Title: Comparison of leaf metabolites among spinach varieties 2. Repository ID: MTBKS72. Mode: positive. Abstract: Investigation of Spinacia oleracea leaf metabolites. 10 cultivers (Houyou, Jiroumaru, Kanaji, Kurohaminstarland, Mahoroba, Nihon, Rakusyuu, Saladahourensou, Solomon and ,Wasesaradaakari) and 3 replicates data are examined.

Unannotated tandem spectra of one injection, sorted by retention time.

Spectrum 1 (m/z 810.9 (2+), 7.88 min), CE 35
top, 70-100%: [680.0, 736.3, 737.0]
high, 30-70%: [788.1]
mid, 10-30%: [666.1, 722.4, 793.6, 1164.5, 1165.5, 1221.6]
low, 0-10%: [681.0, 723.1, 728.0, 1065.4]

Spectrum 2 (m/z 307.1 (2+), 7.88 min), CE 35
top, 70-100%: [130.0, 298.6, 355.1]
high, 30-70%: [269.7, 275.6, 484.1]
mid, 10-30%: [242.6, 299.2, 538.2]
low, 0-10%: [243.3, 288.9, 356.1, 381.0, 409.2]

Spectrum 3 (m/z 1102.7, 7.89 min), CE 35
top, 70-100%: [665.3, 666.4]
high, 30-70%: [1084.7]
mid, 10-30%: [485.2, 486.2, 647.3, 648.4, 1044.4, 1083.6]
low, 0-10%: [339.1, 607.3, 608.3, 891.4, 892.5]

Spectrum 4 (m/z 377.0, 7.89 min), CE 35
top, 70-100%: [309.0]
mid, 10-30%: [308.0]

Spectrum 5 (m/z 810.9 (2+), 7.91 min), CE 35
top, 70-100%: [680.1, 736.4, 737.1]
mid, 10-30%: [666.1, 722.7, 787.9, 788.5, 793.3, 1065.4, 1164.6, 1165.6, 1221.6]
low, 0-10%: [728.1, 1222.6]

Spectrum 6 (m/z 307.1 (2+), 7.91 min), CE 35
top, 70-100%: [130.1, 298.6, 355.1]
high, 30-70%: [242.7, 269.6, 275.7, 484.1]
mid, 10-30%: [289.1, 299.3, 409.1, 538.3]
low, 0-10%: [260.6, 356.2, 485.2]

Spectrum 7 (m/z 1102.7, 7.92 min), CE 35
top, 70-100%: [665.3, 666.4]
high, 30-70%: [1084.6]
mid, 10-30%: [485.3, 486.3, 647.5, 648.4, 893.4, 1044.4]
low, 0-10%: [339.2, 487.3, 607.3, 892.5, 971.5]

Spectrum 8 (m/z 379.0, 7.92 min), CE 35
top, 70-100%: [311.1]
high, 30-70%: [310.0]

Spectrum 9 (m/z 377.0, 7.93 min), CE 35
top, 70-100%: [309.0]
mid, 10-30%: [308.0]

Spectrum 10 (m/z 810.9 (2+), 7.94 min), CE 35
top, 70-100%: [680.1, 736.3, 737.1]
high, 30-70%: [788.2]
mid, 10-30%: [666.1, 722.7, 793.5, 1065.5, 1164.6, 1165.5, 1221.5]
low, 0-10%: [681.0, 727.6, 789.1]

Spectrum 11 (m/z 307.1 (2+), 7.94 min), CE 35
top, 70-100%: [130.0, 298.7, 355.1]
high, 30-70%: [242.6, 269.7, 275.6, 484.1]
mid, 10-30%: [289.1, 409.2, 538.1]
low, 0-10%: [243.2, 276.2, 356.2, 381.1]

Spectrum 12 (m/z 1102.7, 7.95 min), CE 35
top, 70-100%: [666.4]
high, 30-70%: [665.4, 1084.6]
mid, 10-30%: [339.4, 485.2, 486.2, 505.4, 647.3, 648.3, 1044.5]
low, 0-10%: [608.3, 892.8, 989.6, 1083.9]

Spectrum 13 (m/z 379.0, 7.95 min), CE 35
top, 70-100%: [311.0]
high, 30-70%: [310.0]

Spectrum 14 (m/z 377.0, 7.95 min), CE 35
top, 70-100%: [309.1]
high, 30-70%: [308.1]

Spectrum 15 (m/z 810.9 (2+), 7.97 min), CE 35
top, 70-100%: [736.6]
high, 30-70%: [680.2]
mid, 10-30%: [666.1, 737.4, 788.1, 1164.5]
low, 0-10%: [722.4, 723.1, 727.9, 793.3, 1065.5, 1165.6, 1221.6, 1222.6]

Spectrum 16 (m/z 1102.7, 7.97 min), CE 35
top, 70-100%: [665.4, 666.4]
high, 30-70%: [1044.3, 1084.8]
mid, 10-30%: [485.3, 486.3, 647.3, 648.2, 892.5, 971.4, 1084.1]
low, 0-10%: [339.3, 608.4, 893.5]

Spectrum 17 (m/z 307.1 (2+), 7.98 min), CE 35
top, 70-100%: [130.1, 298.6, 355.2]
high, 30-70%: [242.8, 269.7, 275.5, 484.1]
mid, 10-30%: [289.0, 356.2, 409.2, 538.2]
low, 0-10%: [270.3, 276.2, 381.1]

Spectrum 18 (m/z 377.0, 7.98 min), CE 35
top, 70-100%: [309.0]
mid, 10-30%: [308.0]

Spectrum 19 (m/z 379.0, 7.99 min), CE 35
top, 70-100%: [311.0]
high, 30-70%: [310.1]

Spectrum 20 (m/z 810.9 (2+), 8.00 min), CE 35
top, 70-100%: [736.6]
mid, 10-30%: [666.1, 679.8, 680.5, 737.4, 788.1, 1164.5, 1165.6]
low, 0-10%: [722.3, 723.2, 793.2, 1065.5, 1221.6, 1222.7]

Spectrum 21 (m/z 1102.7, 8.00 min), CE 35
top, 70-100%: [665.3, 666.3]
high, 30-70%: [1044.4, 1084.6]
mid, 10-30%: [485.3, 486.4, 608.4, 647.3, 648.4, 1083.8]
low, 0-10%: [487.3, 607.3, 892.6, 1043.4]

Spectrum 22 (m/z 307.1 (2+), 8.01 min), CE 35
top, 70-100%: [130.1, 298.6, 355.1]
high, 30-70%: [269.6, 275.7, 484.1]
mid, 10-30%: [242.6, 243.2, 289.1, 356.2, 409.1, 538.1]
low, 0-10%: [260.8, 485.3]

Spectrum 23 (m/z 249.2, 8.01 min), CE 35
top, 70-100%: [173.2]
high, 30-70%: [115.1]
mid, 10-30%: [117.0, 172.5]
low, 0-10%: [86.2, 101.1, 175.0, 231.0]

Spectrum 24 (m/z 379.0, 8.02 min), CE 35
top, 70-100%: [311.0]
high, 30-70%: [310.0]

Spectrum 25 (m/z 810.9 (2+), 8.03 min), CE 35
top, 70-100%: [736.6]
high, 30-70%: [680.1]
mid, 10-30%: [666.1, 722.7, 737.4, 788.5, 1164.5]
low, 0-10%: [681.0, 727.6, 787.9, 793.2, 1065.4, 1165.5, 1221.6]

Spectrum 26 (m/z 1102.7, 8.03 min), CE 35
top, 70-100%: [665.3, 666.4]
high, 30-70%: [1084.7]
mid, 10-30%: [339.3, 485.3, 486.3, 608.5, 647.4, 648.4, 1044.4]
low, 0-10%: [487.3, 892.5, 893.4, 971.6]

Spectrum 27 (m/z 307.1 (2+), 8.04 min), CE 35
top, 70-100%: [130.0, 298.7, 355.1]
high, 30-70%: [269.6, 275.6, 484.0]
mid, 10-30%: [242.6, 289.1, 356.3, 409.1, 538.1]
low, 0-10%: [276.2, 381.1, 485.1]

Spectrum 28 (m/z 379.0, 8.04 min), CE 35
top, 70-100%: [311.0]
high, 30-70%: [310.0]

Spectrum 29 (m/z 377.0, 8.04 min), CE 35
top, 70-100%: [309.0]
high, 30-70%: [308.0]

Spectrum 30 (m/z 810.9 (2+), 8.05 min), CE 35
top, 70-100%: [680.1, 736.3, 737.0]
mid, 10-30%: [666.0, 722.6, 788.0, 1065.5, 1164.5, 1165.5, 1221.6]
low, 0-10%: [728.2, 789.0, 793.2, 994.4]

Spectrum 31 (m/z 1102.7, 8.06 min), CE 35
top, 70-100%: [665.3, 666.4]
high, 30-70%: [1084.8]
mid, 10-30%: [485.4, 486.4, 607.3, 608.4, 647.3, 648.3, 892.3, 1044.5, 1084.1]
low, 0-10%: [339.4, 893.5]

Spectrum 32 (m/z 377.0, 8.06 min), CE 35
top, 70-100%: [309.0]
mid, 10-30%: [308.0]

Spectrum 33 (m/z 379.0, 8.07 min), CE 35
top, 70-100%: [311.0]
mid, 10-30%: [310.0]

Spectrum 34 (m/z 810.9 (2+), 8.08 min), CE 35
top, 70-100%: [736.3, 737.0]
high, 30-70%: [679.8, 680.5]
mid, 10-30%: [666.1, 722.6, 788.1, 793.3, 1065.5, 1164.5, 1165.6, 1221.6]
low, 0-10%: [994.4, 1066.6]

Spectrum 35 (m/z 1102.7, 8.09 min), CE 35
top, 70-100%: [665.3, 666.4]
high, 30-70%: [1084.6]
mid, 10-30%: [485.3, 486.3, 647.3, 648.3, 1043.4, 1044.5, 1083.7]
low, 0-10%: [607.3, 891.5, 892.4, 893.5]

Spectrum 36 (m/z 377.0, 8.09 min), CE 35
top, 70-100%: [309.0]
high, 30-70%: [307.9]

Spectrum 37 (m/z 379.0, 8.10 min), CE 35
top, 70-100%: [311.0]
high, 30-70%: [310.0]

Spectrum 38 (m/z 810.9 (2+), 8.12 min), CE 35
top, 70-100%: [736.3]
high, 30-70%: [679.8, 680.5, 737.0, 788.1]
mid, 10-30%: [666.1, 722.6, 793.5, 1065.4, 1164.5, 1165.5, 1221.6]
low, 0-10%: [727.6, 1066.5]

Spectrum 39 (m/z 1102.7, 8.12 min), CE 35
top, 70-100%: [666.3]
high, 30-70%: [665.3, 1084.6]
mid, 10-30%: [485.3, 486.3, 647.3, 648.4, 1044.5]
low, 0-10%: [339.2, 504.4, 607.4, 892.3, 893.4, 971.6]

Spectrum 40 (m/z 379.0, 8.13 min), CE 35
top, 70-100%: [311.0]
mid, 10-30%: [310.0]

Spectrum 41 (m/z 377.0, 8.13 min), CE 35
top, 70-100%: [309.0]
high, 30-70%: [308.0]

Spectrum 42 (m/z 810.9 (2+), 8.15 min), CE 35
top, 70-100%: [736.6]
high, 30-70%: [679.9]
mid, 10-30%: [666.1, 680.5, 722.6, 737.4, 787.9, 788.5, 1164.5]
low, 0-10%: [793.2, 994.5, 1065.5, 1165.5, 1221.6]

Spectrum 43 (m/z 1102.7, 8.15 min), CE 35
top, 70-100%: [665.3, 666.3]
high, 30-70%: [1044.3, 1084.6]
mid, 10-30%: [485.4, 486.3, 647.3, 648.3]
low, 0-10%: [339.3, 487.2, 607.5, 608.4, 892.4, 893.4]

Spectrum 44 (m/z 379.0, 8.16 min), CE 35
top, 70-100%: [311.0]
high, 30-70%: [310.0]

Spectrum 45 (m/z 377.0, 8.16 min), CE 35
top, 70-100%: [309.0]
mid, 10-30%: [307.9]

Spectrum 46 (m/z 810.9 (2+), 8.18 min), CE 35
top, 70-100%: [680.1, 736.3, 737.1]
high, 30-70%: [788.1, 1164.5]
mid, 10-30%: [666.1, 722.4, 723.2, 793.7, 1065.5, 1165.5, 1221.6]
low, 0-10%: [792.9, 801.7]

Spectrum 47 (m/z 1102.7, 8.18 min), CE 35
top, 70-100%: [665.2, 666.3]
high, 30-70%: [1084.6]
mid, 10-30%: [339.3, 485.3, 486.3, 607.4, 647.3, 648.4, 892.5, 1044.5, 1083.8]
low, 0-10%: [893.5, 1043.6]

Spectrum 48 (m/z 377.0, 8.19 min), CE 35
top, 70-100%: [309.0]
high, 30-70%: [308.0]

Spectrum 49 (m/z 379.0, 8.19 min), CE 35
top, 70-100%: [311.0]
high, 30-70%: [310.0]

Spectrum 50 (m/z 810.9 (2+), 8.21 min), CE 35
top, 70-100%: [736.5]
high, 30-70%: [680.0]
mid, 10-30%: [737.4, 788.2, 1164.5]
low, 0-10%: [665.9, 666.6, 681.0, 722.4, 723.1, 793.5, 1065.5, 1165.6, 1221.5]

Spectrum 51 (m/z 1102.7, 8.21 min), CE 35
top, 70-100%: [666.4]
high, 30-70%: [665.3, 1084.6]
mid, 10-30%: [485.3, 486.4, 607.4, 647.4, 648.4, 1044.5, 1083.9]
low, 0-10%: [892.4, 893.3, 989.5, 1043.7]

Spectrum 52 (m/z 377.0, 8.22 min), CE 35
top, 70-100%: [309.0]
high, 30-70%: [308.0]

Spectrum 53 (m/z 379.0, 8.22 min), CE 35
top, 70-100%: [311.0]
high, 30-70%: [310.1]

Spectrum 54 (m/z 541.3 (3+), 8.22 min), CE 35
top, 70-100%: [736.7]
mid, 10-30%: [491.4]
low, 0-10%: [497.9, 509.9, 525.9, 582.7, 626.3, 680.3, 737.5]

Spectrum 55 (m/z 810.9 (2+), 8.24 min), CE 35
top, 70-100%: [736.6]
high, 30-70%: [680.1]
mid, 10-30%: [788.2, 1164.5, 1165.5]
low, 0-10%: [665.9, 666.5, 722.5, 723.2, 737.5, 793.2, 794.1, 1065.5, 1221.6]

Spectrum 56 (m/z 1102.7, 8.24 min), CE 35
top, 70-100%: [665.3, 666.4]
high, 30-70%: [648.3, 1084.6]
mid, 10-30%: [485.3, 486.3, 608.4, 647.3, 1043.7, 1044.5, 1083.7]
low, 0-10%: [607.3, 892.4, 893.4]

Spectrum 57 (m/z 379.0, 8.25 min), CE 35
top, 70-100%: [311.0]
high, 30-70%: [310.1]

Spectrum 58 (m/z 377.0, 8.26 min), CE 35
top, 70-100%: [309.0]
mid, 10-30%: [308.0]

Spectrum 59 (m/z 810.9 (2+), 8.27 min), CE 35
top, 70-100%: [736.5]
high, 30-70%: [679.8]
mid, 10-30%: [666.1, 680.5, 722.6, 737.5, 788.1, 1164.5]
low, 0-10%: [793.5, 1065.4, 1066.4, 1165.5, 1221.6, 1222.7]

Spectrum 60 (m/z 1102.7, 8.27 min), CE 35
top, 70-100%: [666.3]
high, 30-70%: [665.3, 1044.4, 1084.6]
mid, 10-30%: [485.3, 486.3, 647.3, 648.3, 893.4]
low, 0-10%: [504.6, 607.3, 608.3, 892.5, 971.5]

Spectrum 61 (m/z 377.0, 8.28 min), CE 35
top, 70-100%: [309.0]
mid, 10-30%: [308.0]

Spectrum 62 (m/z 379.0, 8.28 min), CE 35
top, 70-100%: [311.0]
high, 30-70%: [310.1]

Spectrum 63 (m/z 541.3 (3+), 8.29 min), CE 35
top, 70-100%: [736.8]
high, 30-70%: [737.4]
mid, 10-30%: [491.6, 510.0]
low, 0-10%: [475.4, 482.1, 498.2, 525.9, 529.6, 583.4, 680.3]

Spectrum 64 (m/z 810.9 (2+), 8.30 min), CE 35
top, 70-100%: [736.3, 737.1]
high, 30-70%: [679.8, 680.5]
mid, 10-30%: [666.0, 722.7, 788.1, 1164.6, 1165.5]
low, 0-10%: [727.7, 793.6, 1065.5, 1221.5, 1222.6]

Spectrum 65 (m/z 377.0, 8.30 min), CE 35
top, 70-100%: [309.0]
high, 30-70%: [308.1]

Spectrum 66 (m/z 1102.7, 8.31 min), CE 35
top, 70-100%: [665.3, 666.4]
high, 30-70%: [647.3, 1084.7]
mid, 10-30%: [485.3, 486.3, 648.3, 1043.5, 1044.6, 1083.6]
low, 0-10%: [504.2, 892.4, 893.5, 971.5]

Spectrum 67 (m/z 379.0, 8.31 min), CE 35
top, 70-100%: [311.0]
high, 30-70%: [310.2]

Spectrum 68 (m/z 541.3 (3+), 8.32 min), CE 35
top, 70-100%: [737.1]
low, 0-10%: [491.6, 498.5, 510.0, 525.6, 526.4, 680.6]

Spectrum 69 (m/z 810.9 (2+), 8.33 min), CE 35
top, 70-100%: [736.6]
high, 30-70%: [680.1]
mid, 10-30%: [666.1, 722.6, 737.4, 788.1, 1164.5]
low, 0-10%: [681.0, 793.6, 801.8, 1065.5, 1165.5, 1221.6, 1222.5]

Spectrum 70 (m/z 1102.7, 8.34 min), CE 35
top, 70-100%: [665.3, 666.3]
high, 30-70%: [1084.6]
mid, 10-30%: [485.3, 486.3, 608.3, 647.3, 648.4, 892.4, 893.3, 1044.5, 1083.5]
low, 0-10%: [537.0, 1043.6]

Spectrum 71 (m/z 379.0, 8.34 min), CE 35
top, 70-100%: [311.0]
high, 30-70%: [310.0]

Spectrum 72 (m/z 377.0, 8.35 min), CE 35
top, 70-100%: [309.0]
mid, 10-30%: [308.0]

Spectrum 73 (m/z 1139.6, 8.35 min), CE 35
top, 70-100%: [1081.6]
high, 30-70%: [1121.7]
low, 0-10%: [1010.6, 1053.6, 1082.7, 1111.6]

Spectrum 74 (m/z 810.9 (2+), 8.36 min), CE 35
top, 70-100%: [736.6]
high, 30-70%: [680.1]
mid, 10-30%: [666.5, 788.0, 1164.6, 1165.6]
low, 0-10%: [665.8, 722.4, 723.1, 727.7, 737.5, 793.1, 1065.5, 1221.6]

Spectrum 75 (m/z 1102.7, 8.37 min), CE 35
top, 70-100%: [665.3, 666.3]
high, 30-70%: [1084.7]
mid, 10-30%: [485.3, 486.3, 647.4, 648.3, 1044.5]
low, 0-10%: [339.3, 607.3, 608.4, 892.6, 971.5, 1043.6]

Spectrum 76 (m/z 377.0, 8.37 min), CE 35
top, 70-100%: [309.0]
high, 30-70%: [308.1]

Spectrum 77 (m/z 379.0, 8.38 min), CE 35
top, 70-100%: [311.0]
high, 30-70%: [310.0]

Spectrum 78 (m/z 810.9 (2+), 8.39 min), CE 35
top, 70-100%: [736.6]
mid, 10-30%: [666.1, 679.8, 680.5, 722.7, 737.4, 788.1, 1164.5]
low, 0-10%: [727.8, 793.3, 1065.4, 1165.6, 1221.4, 1222.6]

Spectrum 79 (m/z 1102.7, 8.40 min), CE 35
top, 70-100%: [665.2, 666.2]
high, 30-70%: [1084.6]
mid, 10-30%: [485.4, 486.3, 647.3, 648.4, 1044.4]
low, 0-10%: [339.2, 607.3, 608.3, 892.4, 893.4, 1043.7]

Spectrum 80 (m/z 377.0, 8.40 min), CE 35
top, 70-100%: [308.9]
high, 30-70%: [308.0]

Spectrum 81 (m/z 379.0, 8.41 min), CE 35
top, 70-100%: [311.0]
high, 30-70%: [309.9]

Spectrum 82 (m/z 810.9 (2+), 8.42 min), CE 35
top, 70-100%: [736.3]
high, 30-70%: [679.9, 680.5, 737.0]
mid, 10-30%: [666.1, 722.6, 788.1, 793.2, 1065.5, 1164.5, 1165.6, 1221.6]
low, 0-10%: [727.8, 793.9]

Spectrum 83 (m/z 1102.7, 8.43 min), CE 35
top, 70-100%: [666.2]
high, 30-70%: [665.3, 1084.6]
mid, 10-30%: [485.3, 486.3, 647.3, 648.3, 892.3, 971.7, 1044.5]
low, 0-10%: [339.2, 607.3, 608.3, 893.3]

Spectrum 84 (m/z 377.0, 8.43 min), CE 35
top, 70-100%: [309.0]
high, 30-70%: [308.1]

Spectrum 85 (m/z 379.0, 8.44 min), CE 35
top, 70-100%: [311.0]
high, 30-70%: [310.0]

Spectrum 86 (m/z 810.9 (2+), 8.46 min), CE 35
top, 70-100%: [680.1, 736.4, 737.0]
mid, 10-30%: [666.0, 680.9, 722.7, 788.1, 793.2, 1065.5, 1164.5, 1165.5]
low, 0-10%: [727.8, 1221.6, 1222.7]

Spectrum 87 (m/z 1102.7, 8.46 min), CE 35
top, 70-100%: [665.3, 666.3]
high, 30-70%: [1084.6]
mid, 10-30%: [485.3, 486.4, 647.3, 648.4, 893.5, 1043.9, 1044.6]
low, 0-10%: [487.3, 608.3, 892.5, 1083.9]

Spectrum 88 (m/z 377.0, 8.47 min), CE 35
top, 70-100%: [309.0]
mid, 10-30%: [308.0]

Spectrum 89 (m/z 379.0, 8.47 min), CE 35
top, 70-100%: [311.0]
high, 30-70%: [310.1]

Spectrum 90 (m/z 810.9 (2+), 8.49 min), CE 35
top, 70-100%: [736.4, 737.0]
high, 30-70%: [679.9, 680.5, 788.1]
mid, 10-30%: [666.1, 722.6, 793.6, 1065.5, 1164.6, 1165.6, 1221.6]
low, 0-10%: [728.0, 801.8]

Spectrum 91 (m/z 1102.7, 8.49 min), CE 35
top, 70-100%: [665.2, 666.3]
high, 30-70%: [648.4, 1044.4, 1084.6]
mid, 10-30%: [485.3, 486.3, 607.3, 608.4, 647.3, 892.4]
low, 0-10%: [339.3, 487.3, 505.3]
